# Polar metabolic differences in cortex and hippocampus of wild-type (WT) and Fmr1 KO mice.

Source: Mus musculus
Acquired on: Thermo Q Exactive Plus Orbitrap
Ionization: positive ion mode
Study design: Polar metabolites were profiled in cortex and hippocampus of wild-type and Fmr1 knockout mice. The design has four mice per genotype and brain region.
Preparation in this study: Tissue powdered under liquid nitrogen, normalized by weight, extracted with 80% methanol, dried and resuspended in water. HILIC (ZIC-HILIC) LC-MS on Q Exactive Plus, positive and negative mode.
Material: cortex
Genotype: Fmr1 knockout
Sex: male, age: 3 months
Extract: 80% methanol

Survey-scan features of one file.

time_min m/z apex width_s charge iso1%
10.36 136.039 1.7e5 21 - -
10.36 442.042 1.6e5 20 - -
10.36 184.181 1.4e5 59 - -
10.36 130.086 1.3e5 32 - -
10.36 484.276 9.1e4 17 - -
10.38 102.055 6.5e5 29 - -
10.38 158.045 6.2e5 24 - -
10.38 427.095 3.9e5 20 - -
10.38 241.082 3.2e5 19 - -
10.38 194.118 3.1e5 155 - -
10.38 122.071 2.2e5 39 - -
10.38 537.099 1.8e5 17 - -
10.38 245.077 1.6e5 14 - -
10.38 145.097 1.5e5 20 - -
10.38 375.114 1.4e5 22 - -
10.38 746.303 1.3e5 10 - -
10.38 195.077 1.1e5 11 - -
10.38 404.202 1.1e5 10 - -
10.38 98.097 1.0e5 62 - -
10.38 260.076 1.0e5 14 - -
10.38 85.048 1.0e5 14 - -
10.38 140.995 9.8e4 16 - -
10.38 417.377 9.3e4 46 - -
10.40 243.074 7.2e5 22 - -
10.40 284.053 1.6e5 22 - -
10.40 114.111 1.4e5 62 - -
10.40 102.128 1.2e5 52 - -
10.40 280.162 8.9e4 68 - -
10.43 187.000 1.9e5 19 - -
10.43 206.152 1.3e5 22 - -
10.43 581.193 1.3e5 13 - -
10.43 101.060 9.1e4 54 - -
10.45 243.144 2.8e5 19 - -
10.45 404.025 1.6e5 14 - -
10.45 239.149 1.3e5 140 - -
10.45 176.962 1.1e5 54 - -
10.48 225.131 1.4e5 49 - -
10.50 299.085 1.7e5 13 - -
10.50 987.643 1.6e5 20 - -
10.50 182.165 8.7e4 45 - -
10.52 243.026 1.9e5 59 - -
10.55 667.083 1.5e5 22 - -
10.55 352.135 1.1e5 9 - -
10.55 313.064 7.6e4 7 - -
10.57 96.081 3.0e5 170 - -
10.57 262.140 1.7e5 16 - -
10.57 934.056 9.2e4 12 - -
10.57 96.045 8.2e4 42 - -
10.60 291.082 2.4e5 19 - -
10.60 283.019 2.1e5 23 - -
10.60 988.939 1.9e5 13 - -
10.60 336.140 1.8e5 19 - -
10.60 290.146 1.7e5 17 - -
10.60 306.094 1.5e5 15 - -
10.60 171.100 8.0e4 54 - -
10.62 185.111 4.6e5 32 - -
10.62 194.085 1.9e5 124 - -
10.62 129.102 1.2e5 49 - -
10.62 159.149 7.2e4 16 - -
10.65 324.217 8.2e4 29 - -
10.65 304.162 6.6e4 7 - -
10.67 377.001 1.3e5 17 - -
10.67 520.100 8.3e4 15 - -
10.69 301.152 2.0e5 17 - -
10.69 102.092 1.4e5 77 - -
10.69 95.061 8.2e4 38 - -
10.69 128.107 6.3e4 12 - -
10.72 569.081 9.4e4 16 - -
10.72 613.179 8.2e4 17 - -
10.72 172.169 6.4e4 32 - -
10.72 399.144 5.9e4 9 - -
10.74 162.112 3.4e5 9 - -
10.74 212.085 6.9e4 33 - -
10.77 635.141 7.2e5 22 1 26
10.77 308.082 3.3e5 20 2 26
10.77 484.117 2.4e5 20 - -
10.79 146.165 1.5e5 35 - -
10.79 97.076 1.3e5 59 - -
10.79 669.078 1.2e5 23 - -
10.79 657.148 9.0e4 10 - -
10.82 355.074 1.0e5 10 - -
10.84 238.038 4.7e5 17 - -
10.84 651.115 1.5e5 15 - -
10.84 259.092 9.8e4 9 - -
10.84 76.076 9.4e4 29 - -
10.84 214.099 9.0e4 29 - -
10.84 115.070 6.9e4 9 - -
10.86 215.154 3.2e5 35 - -
10.86 284.961 7.8e4 23 - -
10.86 124.087 7.4e4 33 - -
10.86 120.089 7.1e4 28 - -
10.86 114.128 6.2e4 19 - -
10.89 127.123 1.7e5 25 - -
10.89 284.197 1.3e5 59 - -
10.89 310.096 8.9e4 33 - -
10.89 166.086 7.5e4 33 - -
10.89 179.126 6.5e4 12 - -
10.89 147.065 5.1e4 13 - -
10.91 83.061 1.4e5 68 - -
10.91 308.020 1.2e5 19 - -
10.91 159.149 7.2e4 9 - -
10.94 298.187 5.3e5 22 1 14
10.94 375.224 3.0e5 16 - -
10.94 800.524 2.0e5 33 - -
10.96 263.087 6.2e5 20 1 10
10.96 245.077 5.5e5 19 - -
10.96 188.116 3.6e5 17 - -
10.96 233.059 7.6e4 23 - -
10.99 259.021 1.1e5 17 - -
10.99 127.039 6.9e4 10 - -
10.99 89.071 6.6e4 10 - -
11.01 249.072 4.4e5 17 - -
11.01 590.089 8.6e4 16 - -
11.01 243.026 6.9e4 16 - -
11.03 152.057 4.9e5 25 - -
11.03 466.014 3.6e5 22 - -
11.03 266.966 3.0e5 28 - -
11.03 103.087 1.9e5 25 - -
11.03 522.009 6.7e4 12 - -
11.06 360.012 8.2e4 10 - -
11.06 89.060 7.7e4 52 - -
11.06 213.160 7.4e4 10 - -
11.08 883.894 2.7e5 15 - -
11.08 883.628 1.6e5 22 - -
11.08 986.640 1.1e5 16 - -
11.08 112.112 5.7e4 9 - -
11.11 887.053 1.9e5 17 - -
11.11 931.498 1.7e5 10 - -
11.11 985.230 1.1e5 23 - -
11.13 840.599 3.4e5 22 - -
11.13 987.466 2.9e5 19 - -
11.13 884.367 2.3e5 35 - -
11.13 985.936 1.6e5 10 - -
11.13 885.840 1.2e5 19 - -
11.13 484.976 8.5e4 13 - -
11.15 840.700 2.3e5 25 - -
11.15 935.995 2.2e5 16 - -
11.15 932.552 1.7e5 16 3 219
11.15 885.208 1.7e5 6 - -
11.15 800.477 1.6e5 23 - -
11.15 986.292 1.5e5 19 - -
11.15 885.788 1.4e5 19 - -
11.15 230.990 9.0e4 13 - -
11.18 987.702 3.9e5 36 - -
11.18 884.419 3.6e5 22 - -
11.18 932.997 3.2e5 13 - -
11.18 840.247 3.1e5 7 - -
11.18 885.051 2.7e5 16 - -
11.18 987.878 2.6e5 23 - -
11.18 256.030 2.3e5 19 - -
11.18 986.172 2.1e5 20 1 55
11.18 986.877 2.1e5 12 - -
11.18 986.469 2.0e5 6 - -
11.18 886.575 1.8e5 17 - -
11.18 930.493 1.7e5 19 - -
11.18 933.162 1.5e5 19 - -
11.18 930.331 1.5e5 22 - -
11.18 800.571 1.3e5 26 - -
11.18 885.629 1.3e5 13 - -
11.18 991.350 1.2e5 19 - -
11.18 295.059 1.0e5 12 - -
11.18 930.886 9.9e4 10 - -
11.18 938.274 9.6e4 13 - -
11.18 882.683 9.6e4 9 - -
11.18 210.061 9.0e4 14 - -
11.18 936.443 8.2e4 12 - -
11.20 933.441 5.2e5 6 - -
11.20 932.664 4.1e5 9 - -
11.20 360.069 4.0e5 22 - -
11.20 990.054 3.4e5 6 - -
11.20 934.275 3.1e5 14 2 70
11.20 931.385 2.9e5 23 - -
11.20 988.231 2.9e5 17 1 60
11.20 883.842 2.3e5 10 - -
11.20 985.996 2.3e5 17 - -
11.20 935.716 1.9e5 25 2 95
11.20 985.819 1.8e5 20 - -
11.20 931.439 1.7e5 26 - -
11.20 985.877 1.6e5 30 - -
11.20 840.799 1.5e5 25 - -
11.20 986.230 1.4e5 19 1 91
11.20 986.406 1.3e5 13 - -
11.20 109.862 1.1e5 22 - -
11.23 884.472 7.2e5 20 - -
11.23 934.165 5.9e5 20 1 38
11.23 934.220 4.9e5 9 - -
11.23 987.643 4.8e5 16 - -
11.23 932.829 4.6e5 23 - -
11.23 840.399 4.2e5 25 - -
11.23 886.733 2.1e5 16 - -
11.23 97.992 2.0e5 35 - -
11.23 932.105 1.6e5 17 2 151
11.23 886.946 1.5e5 16 - -
11.23 109.849 1.4e5 23 - -
11.23 109.856 1.2e5 22 - -
11.23 627.201 1.0e5 12 - -
11.23 103.765 9.5e4 16 - -
11.23 109.829 8.5e4 17 - -
11.25 884.893 7.2e5 20 1 34
11.25 987.760 5.0e5 12 - -
